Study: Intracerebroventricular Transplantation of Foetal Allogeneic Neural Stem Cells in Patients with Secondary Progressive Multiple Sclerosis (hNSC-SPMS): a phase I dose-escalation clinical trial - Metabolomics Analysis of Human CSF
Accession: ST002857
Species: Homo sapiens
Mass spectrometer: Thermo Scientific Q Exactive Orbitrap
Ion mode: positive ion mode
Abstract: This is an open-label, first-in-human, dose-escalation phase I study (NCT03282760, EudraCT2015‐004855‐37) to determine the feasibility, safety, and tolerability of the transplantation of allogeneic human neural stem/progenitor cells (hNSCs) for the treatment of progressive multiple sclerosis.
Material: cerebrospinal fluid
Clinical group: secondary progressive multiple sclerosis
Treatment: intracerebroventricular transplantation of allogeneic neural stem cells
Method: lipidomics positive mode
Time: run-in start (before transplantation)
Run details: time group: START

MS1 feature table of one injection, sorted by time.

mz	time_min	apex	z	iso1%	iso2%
850.7842	3.69	4.4e4	-	-	-
876.7998	3.69	3.8e4	-	-	-
838.7850	3.69	3.2e4	-	-	-
764.5736	3.69	2.0e4	-	-	-
441.1897	3.69	1.9e4	-	-	-
776.9906	3.69	1.9e4	-	-	-
551.5031	3.69	1.8e4	-	-	-
528.3227	3.69	1.6e4	-	-	-
184.1332	3.69	1.5e4	-	-	-
792.9646	3.69	1.4e4	-	-	-
633.1915	3.69	1.4e4	-	-	-
530.9818	3.71	8.9e4	-	-	-
448.9786	3.71	8.2e4	-	-	-
433.0046	3.71	6.4e4	-	-	-
464.9526	3.71	6.2e4	-	-	-
515.0078	3.71	6.1e4	-	-	-
852.8007	3.71	4.1e4	-	-	-
562.9294	3.71	3.4e4	-	-	-
644.9322	3.71	2.0e4	-	-	-
284.9724	3.73	1.7e5	-	-	-
968.7692	3.73	4.8e4	1	72	-
366.9756	3.73	3.5e4	-	-	-
878.8153	3.73	2.1e4	-	-	-
479.3199	3.75	1.6e5	-	-	-
880.8316	3.75	3.0e4	-	-	-
311.3137	3.75	2.0e4	-	-	-
501.0864	3.75	1.5e4	-	-	-
251.1641	3.77	2.7e5	-	-	-
441.2249	3.77	1.8e5	-	-	-
467.2623	3.77	1.2e5	-	-	-
431.2430	3.77	1.1e5	-	-	-
937.8608	3.77	9.6e4	1	79	40
546.9557	3.77	6.5e4	-	-	-
574.3164	3.77	6.2e4	-	-	-
382.1706	3.77	4.8e4	-	-	-
173.0962	3.77	4.4e4	-	-	-
340.3484	3.77	3.7e4	-	-	-
628.9586	3.77	3.3e4	-	-	-
702.3995	3.77	3.1e4	-	-	-
449.2733	3.77	2.6e4	-	-	-
559.4937	3.77	2.6e4	-	-	-
721.4136	3.77	2.0e4	-	-	-
342.1781	3.77	1.9e4	-	-	-
457.1990	3.77	1.8e4	-	-	-
394.3460	3.77	1.8e4	-	-	-
768.4111	3.77	1.7e4	-	-	-
300.1675	3.77	1.5e4	-	-	-
373.0801	3.77	1.4e4	-	-	-
858.9930	3.77	1.3e4	-	-	-
485.2729	3.79	2.6e5	-	-	-
972.8986	3.79	6.8e4	1	76	35
316.9204	3.79	3.0e4	-	-	-
382.9494	3.79	2.7e4	-	-	-
493.2586	3.79	2.6e4	-	-	-
472.2179	3.79	1.2e4	-	-	-
322.3187	3.79	1.2e4	-	-	-
316.3211	3.82	3.6e4	-	-	-
1116.9966	3.82	2.2e4	1	101	-
401.1960	3.82	1.8e4	-	-	-
432.2371	3.82	1.3e4	-	-	-
1081.9575	3.82	1.2e4	1	100	-
136.1121	3.82	1.1e4	-	-	-
329.1747	3.84	1.8e4	-	-	-
414.1853	3.84	1.7e4	-	-	-
142.1227	3.84	1.7e4	-	-	-
449.1488	3.84	1.2e4	-	-	-
450.2488	3.86	2.4e4	-	-	-
526.3165	3.88	2.0e5	1	35	-
378.2179	3.88	6.5e4	-	-	-
660.3529	3.88	5.9e4	1	42	-
340.3577	3.88	1.7e4	-	-	-
460.1279	3.88	1.4e4	-	-	-
633.1917	3.88	1.2e4	-	-	-
440.3583	3.88	1.2e4	-	-	-
448.2694	3.90	8.7e4	-	-	-
462.2937	3.90	4.5e4	-	-	-
480.3227	3.90	3.2e4	-	-	-
202.1801	3.90	3.0e4	-	-	-
174.1490	3.90	1.9e4	-	-	-
498.2488	3.90	1.6e4	-	-	-
160.1332	3.90	1.4e4	-	-	-
323.1640	3.90	1.3e4	-	-	-
155.1179	3.90	1.3e4	-	-	-
597.2240	3.90	1.3e4	-	-	-
538.3165	3.92	2.6e4	-	-	-
401.2321	3.92	2.5e4	-	-	-
575.3199	3.92	2.5e4	-	-	-
396.1752	3.92	1.8e4	-	-	-
344.3525	3.92	1.6e4	-	-	-
523.0975	3.92	1.2e4	-	-	-
184.1333	3.92	9.8e3	-	-	-
157.0972	3.95	1.2e4	-	-	-
394.1797	3.97	4.1e4	-	-	-
490.3164	3.99	3.2e4	-	-	-
372.3192	3.99	1.5e4	-	-	-
777.2322	4.01	1.4e4	-	-	-
156.0421	4.01	1.2e4	-	-	-
1285.1841	4.03	1.3e4	-	-	-
468.2150	4.03	1.2e4	-	-	-
203.1544	4.03	1.0e4	-	-	-
